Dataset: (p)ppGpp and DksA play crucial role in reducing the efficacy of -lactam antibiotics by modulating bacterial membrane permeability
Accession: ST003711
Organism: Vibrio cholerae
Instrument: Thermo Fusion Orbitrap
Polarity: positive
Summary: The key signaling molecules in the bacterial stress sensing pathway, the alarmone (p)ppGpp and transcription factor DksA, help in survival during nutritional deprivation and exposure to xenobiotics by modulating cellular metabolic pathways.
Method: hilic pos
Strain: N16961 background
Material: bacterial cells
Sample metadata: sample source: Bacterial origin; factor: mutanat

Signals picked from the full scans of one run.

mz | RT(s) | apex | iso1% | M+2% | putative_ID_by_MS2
453.344 | 87 | 1.7e5 | 25 | - |
285.229 | 87 | 8.9e4 | 15 | - |
298.097 | 89 | 5.6e5 | 11 | 4 | 5'-methylthioadenosine, C11H15N5O3S [M+H]+
227.175 | 89 | 2.2e5 | 14 | - | C12H23N2O2+
245.186 | 89 | 1.7e5 | 13 | - |
136.940 | 91 | 1.9e5 | - | - |
164.093 | 91 | 1.7e5 | 8 | - | C7H10N5+
296.136 | 93 | 1.9e6 | 14 | 1 |
123.055 | 94 | 9.2e4 | 7 | - | C6H7N2O+
114.893 | 96 | 1.0e5 | - | - |
112.896 | 98 | 3.0e5 | - | - |
356.352 | 100 | 1.4e5 | 25 | - |
330.337 | 102 | 7.7e5 | 22 | 2 | C20H44NO2+
79.021 | 102 | 6.7e5 | 3 | 5 |
374.363 | 102 | 1.2e5 | 25 | - |
346.332 | 103 | 2.7e5 | 22 | - |
754.926 | 103 | 1.1e5 | - | - |
302.305 | 105 | 3.2e6 | 19 | 2 |
318.300 | 107 | 1.1e6 | 19 | 2 |
311.099 | 107 | 3.5e5 | 14 | - | C12H15N4O6+
274.274 | 109 | 1.3e7 | 17 | 1 |
79.021 | 110 | 3.8e5 | - | - |
168.066 | 110 | 2.2e5 | 10 | - | C8H10NO3+
246.243 | 114 | 2.7e6 | 16 | 1 | C14H32NO2+
730.002 | 116 | 1.4e5 | - | - |
480.309 | 121 | 3.9e5 | 24 | 5 | LPE 18:1, C23H46NO7P [M+H]+
735.993 | 121 | 2.7e5 | 5 | 58 |
262.238 | 121 | 1.3e5 | 20 | - |
733.996 | 123 | 3.3e5 | - | - |
731.999 | 123 | 2.7e5 | - | - |
452.277 | 123 | 2.1e5 | 22 | - | LPE 16:1, C21H42NO7P [M+H]+
218.212 | 124 | 1.4e6 | 14 | 1 |
454.293 | 124 | 5.1e5 | 25 | 3 | LPE 16:0, C21H44NO7P [M+H]+
711.070 | 131 | 3.3e6 | 8 | - |
717.061 | 131 | 1.7e6 | 6 | 42 |
709.073 | 131 | 1.7e6 | 7 | - |
552.060 | 131 | 3.2e5 | - | - |
499.057 | 131 | 1.7e5 | 12 | 72 |
550.063 | 131 | 1.4e5 | - | - |
497.060 | 131 | 1.3e5 | 17 | - |
874.074 | 131 | 1.2e5 | 88 | 70 |
713.067 | 133 | 3.9e6 | 8 | 78 |
338.050 | 133 | 4.9e5 | - | - |
285.047 | 133 | 4.7e5 | - | - |
707.076 | 133 | 4.0e5 | 6 | - |
340.047 | 133 | 3.9e5 | - | - |
287.044 | 133 | 3.0e5 | - | - |
283.050 | 133 | 2.9e5 | - | - |
553.059 | 133 | 2.7e5 | - | - |
554.057 | 133 | 2.4e5 | 54 | 39 |
336.053 | 133 | 2.4e5 | - | - |
721.055 | 133 | 2.3e5 | 5 | 27 |
177.044 | 133 | 2.1e5 | - | - |
179.041 | 133 | 2.0e5 | - | - |
716.061 | 133 | 2.0e5 | - | - |
551.062 | 133 | 1.8e5 | - | - |
446.054 | 133 | 1.8e5 | 16 | 60 |
342.044 | 133 | 1.7e5 | - | - |
391.054 | 133 | 1.7e5 | - | - |
393.051 | 133 | 1.6e5 | - | - |
444.057 | 133 | 1.5e5 | 30 | - |
873.075 | 133 | 1.2e5 | - | - |
605.064 | 133 | 1.0e5 | 57 | 98 |
289.041 | 133 | 1.0e5 | - | - |
872.076 | 133 | 9.9e4 | - | - |
130.086 | 138 | 1.5e5 | - | - |
362.759 | 138 | 1.0e5 | 53 | - |
231.170 | 140 | 6.4e5 | 12 | - | C11H23N2O3+
244.264 | 140 | 1.3e5 | 17 | - |
754.926 | 140 | 1.2e5 | - | - |
756.923 | 140 | 1.0e5 | - | - |
752.929 | 140 | 1.0e5 | - | - |
274.274 | 142 | 5.5e5 | 15 | - | C16H36NO2+
538.244 | 142 | 1.7e5 | - | - |
246.243 | 142 | 1.2e5 | - | - |
302.305 | 142 | 1.2e5 | 20 | - | C18H40NO2+
124.039 | 143 | 9.8e6 | 5 | - | C6H6NO2+
326.110 | 143 | 8.7e5 | - | - |
112.896 | 143 | 2.8e5 | - | - |
282.120 | 143 | 1.1e5 | 15 | - | C11H16N5O4+
114.893 | 143 | 9.2e4 | - | - |
290.269 | 145 | 1.2e5 | 20 | - | C16H36NO3+
136.062 | 147 | 4.7e5 | 6 | - | C5H6N5+
332.331 | 149 | 6.6e5 | 26 | 2 | C23H42N+
272.100 | 149 | 1.5e5 | 9 | - |
195.099 | 150 | 1.2e5 | 9 | - |
182.104 | 150 | 1.0e5 | - | - |
137.046 | 152 | 1.3e7 | 5 | - |
175.002 | 152 | 4.5e6 | 6 | 8 |
273.084 | 152 | 4.6e5 | 10 | - | C10H9N8O2+
364.065 | 152 | 3.6e5 | 13 | 8 |
311.040 | 152 | 2.7e5 | 13 | 7 | C10H8KN8O2+
212.958 | 152 | 1.8e5 | 6 | 14 |
356.965 | 156 | 1.4e5 | 12 | 49 |
327.113 | 156 | 1.1e5 | 10 | - |
304.300 | 157 | 4.4e6 | 23 | 3 | C21H38N [M]+
159.028 | 157 | 3.4e5 | - | - |
138.043 | 157 | 1.8e5 | - | - |
473.265 | 159 | 2.0e5 | 28 | - |
453.167 | 159 | 1.8e5 | 26 | 6 |
332.218 | 163 | 1.1e5 | 13 | - |
217.155 | 164 | 1.8e5 | - | - |
268.104 | 168 | 2.3e6 | 11 | 1 | C10H14N5O4+
291.049 | 168 | 5.7e5 | - | - |
288.192 | 168 | 1.7e5 | 13 | - | C13H26N3O4+
246.206 | 170 | 1.3e5 | 15 | - | C13H28NO3+
166.072 | 170 | 9.5e4 | 6 | - |
276.108 | 173 | 7.3e6 | 12 | 1 | C11H18NO7+
314.064 | 173 | 7.2e6 | 12 | 7 |
589.164 | 173 | 2.2e6 | 23 | 5 |
573.190 | 173 | 1.2e6 | 25 | 5 | C22H34N2NaO14+
334.161 | 173 | 9.5e5 | 14 | 1 |
321.166 | 173 | 7.7e5 | 14 | - | C13H25N2O7+
298.090 | 173 | 7.4e5 | 12 | 2 |
352.020 | 173 | 3.9e5 | 12 | 14 |
551.208 | 173 | 3.8e5 | 24 | - | C22H35N2O14+
186.076 | 173 | 2.4e5 | 11 | - | C8H12NO4+
138.055 | 173 | 1.5e5 | - | - |
627.120 | 173 | 1.3e5 | - | - |
336.046 | 173 | 1.3e5 | 11 | 9 |
425.952 | 173 | 1.1e5 | 12 | 48 |
387.151 | 177 | 2.4e5 | - | - |
256.300 | 177 | 1.6e5 | 22 | - | C17H38N [M]+
220.118 | 180 | 7.9e5 | 11 | - | pantothenic acid, C9H17NO5 [M+H]+
302.196 | 182 | 9.7e6 | 16 | - |
233.150 | 182 | 4.0e5 | 10 | - |
258.170 | 182 | 2.2e5 | - | - | C13H24NO4+
304.187 | 182 | 8.7e4 | 16 | - |
290.171 | 184 | 4.6e5 | 11 | - |
487.288 | 184 | 2.3e5 | 24 | - | C21H39N6O7+
345.213 | 184 | 1.2e5 | - | - | C15H29N4O5+
263.139 | 184 | 1.1e5 | - | - |
328.127 | 184 | 1.1e5 | - | - | C12H23KN3O5+
139.050 | 186 | 1.3e6 | 7 | - | Urocanic acid, C6H6N2O2 [M+H]+
258.279 | 186 | 1.3e6 | 17 | - |
274.274 | 186 | 3.2e5 | 19 | - | C16H36NO2+
219.134 | 186 | 2.9e5 | - | - |
224.091 | 186 | 1.7e5 | 10 | - |
369.322 | 186 | 1.3e5 | - | - |
203.139 | 186 | 1.2e5 | - | - | C9H19N2O3+
402.213 | 186 | 9.5e4 | 24 | - |
189.123 | 186 | 9.4e4 | - | - | C8H17N2O3+
246.145 | 186 | 9.1e4 | - | - |
372.243 | 186 | 8.9e4 | 24 | - |
112.051 | 187 | 1.1e7 | 0 | - |
223.094 | 187 | 8.2e6 | 9 | - |
113.054 | 187 | 4.3e5 | 2 | - |
113.048 | 187 | 1.3e5 | 6 | - |
358.228 | 187 | 1.1e5 | - | - |
229.155 | 187 | 9.2e4 | 13 | - |
285.083 | 189 | 1.3e5 | - | - |
230.248 | 191 | 4.8e6 | 15 | - |
150.007 | 191 | 8.8e5 | 5 | 8 |
341.291 | 191 | 2.7e5 | - | - |
261.050 | 191 | 1.9e5 | 8 | 7 | C8H10KN6O2+
186.222 | 191 | 1.2e5 | 9 | - | C12H28N+
288.253 | 193 | 6.3e5 | - | - | C16H34NO3+
202.217 | 193 | 6.2e5 | - | - |
244.227 | 193 | 1.8e5 | - | - |
134.033 | 193 | 1.4e5 | 6 | - |
245.076 | 193 | 8.9e4 | 9 | - | C8H10N6NaO2+
174.185 | 194 | 1.9e5 | - | - |
221.170 | 198 | 5.7e5 | 28 | - |
441.332 | 198 | 2.7e5 | 29 | - | C24H45N2O5+
380.976 | 198 | 1.3e5 | 14 | 41 |
380.131 | 200 | 8.3e5 | 14 | - |
74.060 | 200 | 9.0e4 | - | - |
162.076 | 203 | 8.6e4 | 7 | - | C6H12NO4+
138.043 | 205 | 1.4e5 | - | - |
308.041 | 207 | 1.2e5 | - | - |
314.146 | 207 | 1.1e5 | - | - |
285.083 | 208 | 1.7e5 | 13 | - | C10H13N4O6+
202.180 | 212 | 2.2e7 | 11 | 1 |
137.046 | 212 | 1.1e7 | 5 | - |
307.044 | 212 | 8.1e6 | 12 | 7 |
575.125 | 212 | 1.7e6 | 23 | 6 | C20H24KN8O10+
291.070 | 212 | 5.9e5 | 12 | - |
267.072 | 212 | 3.8e5 | 11 | - | C10H11N4O5+
559.151 | 212 | 2.6e5 | 21 | - | C20H24N8NaO10+
305.028 | 212 | 2.2e5 | 14 | - |
439.330 | 212 | 1.8e5 | 21 | 26 |
613.080 | 212 | 1.3e5 | 22 | 14 |
270.085 | 212 | 1.2e5 | 6 | 10 |
345.000 | 212 | 1.2e5 | - | - |
917.138 | 212 | 1.1e5 | 33 | 41 |
649.057 | 212 | 1.1e5 | 22 | 42 |
246.243 | 212 | 1.0e5 | 10 | - | C14H32NO2+
269.088 | 214 | 6.9e6 | 12 | 1 |
537.169 | 214 | 2.7e6 | 21 | 4 |
138.043 | 217 | 1.6e5 | - | - |
327.141 | 219 | 8.0e5 | 13 | - |
420.137 | 221 | 3.2e5 | 15 | - |
458.093 | 222 | 1.9e5 | 17 | 7 |
302.196 | 228 | 2.6e6 | 16 | 1 |
190.013 | 231 | 1.6e6 | 6 | 8 |
174.039 | 231 | 1.5e5 | 5 | - |
152.057 | 233 | 2.9e6 | 6 | - | C5H6N5O+
227.968 | 233 | 1.0e5 | 7 | 15 |
341.062 | 235 | 1.2e5 | 12 | 8 |
306.060 | 238 | 1.1e5 | 12 | 7 |
268.104 | 238 | 1.1e5 | - | - | 2'-Deoxyguanosine, C10H13N5O4 [M+H]+
80.050 | 245 | 1.5e5 | - | - | C5H6N+
251.185 | 245 | 9.1e4 | - | - | C12H27O5+
139.050 | 247 | 7.2e5 | 7 | - | Urocanic acid, C6H6N2O2 [M+H]+
114.893 | 247 | 1.1e5 | - | - |
112.896 | 249 | 3.0e5 | - | - |
233.175 | 251 | 2.5e5 | - | - | C12H25O4+
244.093 | 251 | 2.1e5 | - | - |
112.051 | 251 | 1.3e5 | 5 | - |
282.049 | 256 | 1.0e5 | 11 | 7 |
150.113 | 260 | 6.3e5 | 7 | - |
356.120 | 274 | 1.7e5 | 16 | - | C13H18N5O7+
394.076 | 276 | 1.6e5 | 13 | 8 |
239.106 | 276 | 1.1e5 | 12 | 6 | C8H19N2O4S+
166.086 | 277 | 1.9e6 | 10 | - | Phenylalanine, C9H11NO2 [M+H]+
120.081 | 277 | 5.0e5 | 9 | - | C8H10N+
260.053 | 277 | 3.0e5 | 10 | 8 |
244.079 | 277 | 9.4e4 | 10 | - |
86.097 | 281 | 3.7e5 | 7 | - | C5H12N+
205.097 | 281 | 1.5e5 | 16 | - | Tryptophan, C11H12N2O2 [M+H]+
204.087 | 281 | 1.2e5 | 8 | - |
132.102 | 283 | 2.0e6 | 7 | - | C6H14NO2+
322.055 | 288 | 2.9e6 | 11 | 8 | C10H13KN5O5+
306.081 | 288 | 2.8e5 | - | - |
162.076 | 288 | 8.8e4 | - | - |
284.099 | 295 | 8.7e6 | 11 | 1 | C10H14N5O5+
152.057 | 295 | 2.4e6 | 6 | - | C5H6N5O+
567.191 | 295 | 9.1e5 | 20 | 4 | C20H27N10O10+
342.152 | 295 | 1.5e5 | 13 | - |
605.147 | 297 | 6.8e5 | 21 | 7 | C20H26KN10O10+
285.096 | 297 | 1.4e5 | 7 | - |
589.173 | 297 | 1.1e5 | - | - |
679.079 | 297 | 8.9e4 | 24 | 54 |
244.111 | 299 | 2.7e5 | 11 | 5 | C10H18N3O2S+
643.102 | 299 | 9.5e4 | 23 | 17 |
227.043 | 299 | 8.8e4 | - | - |
360.011 | 300 | 9.8e4 | 12 | 16 |
395.987 | 302 | 1.1e5 | 12 | 49 |
375.262 | 306 | 9.2e4 | 34 | - |
143.118 | 315 | 2.3e5 | - | - | C7H15N2O+
229.155 | 315 | 2.3e5 | 13 | - |
247.058 | 316 | 1.1e6 | 7 | 2 |
118.086 | 316 | 5.4e5 | 5 | - |
285.014 | 316 | 3.3e5 | 8 | 7 |
322.970 | 316 | 2.5e5 | 6 | 13 |
148.043 | 316 | 1.3e5 | 6 | - | C5H10NO2S+
306.996 | 316 | 8.8e4 | - | - |
150.059 | 318 | 8.7e5 | 6 | - | Methionine, C5H11NO2S [M+H]+
133.032 | 318 | 1.6e5 | 6 | 6 |
102.037 | 318 | 9.2e4 | - | - |
158.154 | 320 | 1.5e6 | 11 | - |
74.097 | 324 | 1.3e5 | 5 | - |
148.060 | 329 | 1.5e5 | 7 | - |
239.106 | 329 | 1.3e5 | - | - | C8H19N2O4S+
118.086 | 331 | 7.2e5 | 6 | - | C5H12NO2+
72.081 | 331 | 1.9e5 | 4 | - |
182.081 | 334 | 7.4e5 | 10 | - | C9H12NO3+
215.139 | 334 | 1.5e5 | 11 | - | C10H19N2O3+
129.102 | 334 | 1.2e5 | - | - | C6H13N2O+
165.055 | 334 | 1.0e5 | 9 | 13 |
263.070 | 336 | 1.1e5 | 9 | - |
258.170 | 338 | 3.1e5 | 12 | - | C13H24NO4+
322.969 | 338 | 1.3e5 | - | - |
116.071 | 340 | 1.1e6 | 7 | - |
247.058 | 340 | 5.1e5 | 7 | - |
285.014 | 340 | 1.5e5 | 6 | - |
159.113 | 340 | 1.0e5 | - | - | C7H15N2O2+
137.046 | 341 | 3.5e5 | - | - |
307.044 | 341 | 2.3e5 | - | - |
148.060 | 341 | 1.9e5 | - | - |
284.099 | 341 | 1.6e5 | - | - |
473.265 | 341 | 1.6e5 | 31 | - |
322.055 | 341 | 1.4e5 | - | - |
202.180 | 341 | 1.2e5 | - | - |
393.286 | 341 | 9.6e4 | 22 | - |
112.896 | 343 | 3.2e5 | - | - |
140.002 | 343 | 2.8e5 | 5 | - |
181.028 | 343 | 2.5e5 | 7 | - |
114.893 | 343 | 1.0e5 | - | - |
215.223 | 345 | 1.5e5 | 14 | - | C11H27N4+
203.223 | 347 | 2.6e5 | 10 | - | Spermine, C10H26N4 [M+H]+
136.940 | 348 | 3.7e5 | 2 | 16 |
234.917 | 348 | 9.8e4 | 5 | 22 |
200.023 | 348 | 8.9e4 | - | - |
141.114 | 352 | 9.3e4 | - | - |
259.093 | 354 | 1.0e5 | - | - |
786.165 | 356 | 1.1e5 | 38 | - |
161.092 | 357 | 2.5e5 | 7 | - |
261.145 | 357 | 2.0e5 | 12 | - |
210.941 | 359 | 1.5e5 | - | - |
768.123 | 359 | 1.5e5 | 28 | - | Coenzyme a, C21H36N7O16P3S [M+H]+
122.081 | 359 | 9.7e4 | - | - |
718.066 | 361 | 1.4e5 | - | - |
276.108 | 361 | 1.1e5 | - | - |
90.055 | 363 | 6.2e5 | - | - |
608.089 | 363 | 4.9e5 | 19 | - |
646.045 | 363 | 3.5e5 | 16 | - |
247.129 | 363 | 3.4e5 | 10 | - | Val-Glu, C10H18N2O5 [M+H]+
560.079 | 363 | 1.9e5 | 16 | - | C15H24N5O14P2+
684.001 | 363 | 1.7e5 | - | - |
408.981 | 363 | 1.5e5 | - | - |
827.163 | 363 | 1.4e5 | - | - |
285.085 | 363 | 1.3e5 | - | - |
393.007 | 363 | 1.2e5 | - | - |
719.309 | 363 | 1.0e5 | 33 | - |
625.116 | 363 | 8.9e4 | - | - |
755.142 | 364 | 4.7e5 | 27 | 7 |
223.972 | 364 | 4.4e5 | 7 | 13 |
308.091 | 364 | 1.9e5 | - | - |
207.998 | 364 | 1.9e5 | - | - |
257.124 | 364 | 1.5e5 | - | - | C10H17N4O4+
295.114 | 364 | 1.4e5 | - | - | C10H19N2O8+
371.025 | 364 | 1.3e5 | - | - |
148.541 | 364 | 1.2e5 | - | - |
147.583 | 364 | 1.1e5 | - | - |
346.047 | 364 | 1.0e5 | - | - |
104.107 | 364 | 9.2e4 | - | - | C5H14NO+
359.265 | 364 | 8.9e4 | - | - |
148.061 | 366 | 7.0e7 | 0 | 1 | C5H9NO4 [M+H]+
130.050 | 366 | 1.1e7 | 6 | 1 |
149.064 | 366 | 3.2e6 | 3 | 1 |
102.055 | 366 | 1.7e6 | 4 | - | C4H8NO2+
84.045 | 366 | 1.7e6 | 4 | - |
217.118 | 366 | 5.0e5 | 7 | - |
186.016 | 366 | 2.4e5 | - | - |
187.108 | 366 | 1.4e5 | - | - |
131.034 | 366 | 1.2e5 | - | - |
457.112 | 366 | 1.0e5 | 22 | - |
175.071 | 368 | 2.1e6 | 7 | - |
249.108 | 368 | 3.0e5 | 8 | - |
287.064 | 368 | 2.9e5 | - | - |
243.109 | 368 | 1.5e5 | - | - | C9H15N4O4+
231.097 | 368 | 1.5e5 | - | - |
808.357 | 368 | 1.3e5 | 29 | - |
714.116 | 368 | 1.3e5 | - | - |
584.089 | 368 | 1.1e5 | - | - |
381.079 | 370 | 2.0e6 | 13 | 7 |
162.076 | 370 | 7.9e5 | - | - |
273.048 | 370 | 4.5e5 | - | - |
120.066 | 370 | 4.4e5 | 5 | - | C4H10NO3+
217.082 | 370 | 3.3e5 | 9 | - | C8H13N2O5+
365.105 | 370 | 1.4e5 | - | - |
194.118 | 370 | 1.2e5 | - | - | C11H16NO2+
253.130 | 370 | 1.2e5 | - | - |
360.150 | 370 | 1.2e5 | - | - |
764.364 | 370 | 1.1e5 | - | - |
144.066 | 370 | 9.4e4 | - | - | C6H10NO3+
276.119 | 370 | 9.3e4 | - | - |
235.092 | 371 | 5.7e5 | 9 | - |
348.070 | 371 | 4.5e5 | 10 | - |
277.103 | 371 | 2.9e5 | 12 | - | .gamma.-Glutamyl-L-glutamic Acid, C10H16N2O7 [M+H]+
173.092 | 371 | 2.1e5 | - | - |
285.119 | 371 | 1.4e5 | - | - | C11H17N4O5+
136.062 | 371 | 1.2e5 | - | - | C5H6N5+
204.087 | 373 | 4.2e5 | 8 | - |
340.019 | 373 | 1.7e5 | - | - |
173.021 | 373 | 1.4e5 | - | - |
182.092 | 373 | 1.0e5 | - | - |
484.117 | 373 | 9.5e4 | - | - |
325.043 | 373 | 9.0e4 | - | - |
219.098 | 373 | 8.7e4 | - | - |
247.129 | 375 | 2.6e6 | 11 | 1 |
245.113 | 375 | 9.5e5 | 11 | - |
203.103 | 375 | 5.6e5 | 10 | - |
166.053 | 375 | 5.1e5 | 5 | 4 | Methionine sulfoxide, C5H11NO3S [M+H]+
275.135 | 375 | 4.2e5 | 11 | - |
233.113 | 375 | 3.5e5 | 11 | - |
217.130 | 375 | 1.1e5 | - | - |
204.009 | 375 | 9.6e4 | - | - |
288.203 | 375 | 9.4e4 | - | - |
186.076 | 375 | 9.4e4 | - | - | C8H12NO4+
104.071 | 377 | 7.7e5 | 5 | - | C4H10NO2+
87.044 | 377 | 1.6e5 | - | - |
150.113 | 377 | 1.3e5 | - | - |
292.114 | 377 | 9.8e4 | - | - |
147.077 | 379 | 4.4e6 | 5 | 1 | Glutamine, C5H10N2O3 [M+H]+
109.029 | 379 | 2.1e5 | 6 | - | C6H5O2+
336.949 | 379 | 1.5e5 | - | - |
324.059 | 379 | 1.2e5 | - | - |
189.123 | 380 | 7.9e6 | 8 | 1 |
273.037 | 380 | 1.5e5 | - | - | C7H14O9P+
596.979 | 380 | 1.2e5 | 15 | 14 |
393.091 | 380 | 1.1e5 | - | - |
106.050 | 380 | 1.1e5 | - | - |
129.102 | 380 | 9.5e4 | - | - |
261.037 | 382 | 1.6e6 | 7 | 2 |
243.027 | 382 | 1.2e6 | 7 | 1 | C6H12O8P+
278.064 | 382 | 1.1e6 | 7 | 2 | C6H17NO9P+
298.993 | 382 | 8.9e5 | 7 | 8 |
225.016 | 382 | 7.2e5 | 8 | - | C6H10O7P+
521.067 | 382 | 6.3e5 | 14 | 4 | C12H27O18P2+
122.081 | 382 | 4.6e5 | 5 | - |
133.061 | 382 | 3.8e5 | - | - |
98.984 | 382 | 2.9e5 | - | - |
559.023 | 382 | 2.9e5 | 15 | 7 | C12H26KO18P2+
360.150 | 382 | 2.3e5 | 15 | - |
283.019 | 382 | 2.1e5 | 6 | - |
207.005 | 382 | 2.1e5 | 8 | - | C6H8O6P+
613.159 | 382 | 1.9e5 | 22 | - |
293.098 | 382 | 1.3e5 | - | - |
